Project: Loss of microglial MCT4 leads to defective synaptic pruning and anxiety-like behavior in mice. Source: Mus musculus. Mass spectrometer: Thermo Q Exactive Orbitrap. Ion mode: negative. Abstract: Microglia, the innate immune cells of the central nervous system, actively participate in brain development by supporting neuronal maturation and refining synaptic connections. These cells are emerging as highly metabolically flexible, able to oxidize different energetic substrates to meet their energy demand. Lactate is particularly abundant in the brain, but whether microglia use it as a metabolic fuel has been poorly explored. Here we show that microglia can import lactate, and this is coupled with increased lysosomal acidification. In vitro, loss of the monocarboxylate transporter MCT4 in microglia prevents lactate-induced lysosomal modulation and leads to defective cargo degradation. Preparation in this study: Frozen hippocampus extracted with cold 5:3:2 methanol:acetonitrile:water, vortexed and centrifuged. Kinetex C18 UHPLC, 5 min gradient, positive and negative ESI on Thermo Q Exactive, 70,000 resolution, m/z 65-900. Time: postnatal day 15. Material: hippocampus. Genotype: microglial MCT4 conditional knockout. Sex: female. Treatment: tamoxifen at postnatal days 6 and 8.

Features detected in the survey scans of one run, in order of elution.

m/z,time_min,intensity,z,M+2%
306.066,0.53,6.4e4,-,-
256.043,0.53,6.2e4,-,-
210.028,0.53,5.8e4,-,-
232.939,0.53,5.3e4,-,-
402.994,0.53,5.0e4,-,-
231.061,0.53,4.3e4,-,-
293.990,0.53,4.2e4,-,-
333.028,0.53,4.1e4,-,-
604.069,0.53,3.9e4,-,-
435.118,0.53,3.8e4,-,-
536.068,0.53,3.5e4,-,-
587.029,0.53,2.9e4,-,-
99.044,0.53,2.8e4,-,-
182.996,0.53,2.6e4,-,-
159.984,0.53,2.6e4,-,-
597.035,0.53,2.5e4,-,-
243.062,0.53,2.4e4,-,-
306.040,0.53,2.4e4,-,-
246.939,0.53,9.4e4,-,-
324.050,0.53,8.8e4,-,-
207.014,0.53,8.7e4,-,-
421.987,0.53,8.4e4,-,-
176.526,0.53,8.4e4,-,-
242.027,0.53,6.7e4,-,-
336.050,0.53,6.7e4,-,-
145.049,0.53,6.6e4,-,-
268.916,0.53,5.9e4,-,-
137.039,0.53,4.2e4,-,-
317.098,0.53,4.1e4,-,-
236.023,0.53,4.1e4,-,-
230.981,0.53,3.1e4,-,-
352.045,0.53,2.7e4,-,-
168.528,0.53,2.6e4,-,-
588.074,0.53,2.5e4,-,-
442.016,0.53,2.1e4,-,-
131.047,0.53,2.0e4,-,-
627.139,0.53,1.9e4,-,-
100.932,0.53,1.7e4,-,-
309.039,0.53,1.6e4,-,-
334.026,0.53,1.6e4,-,-
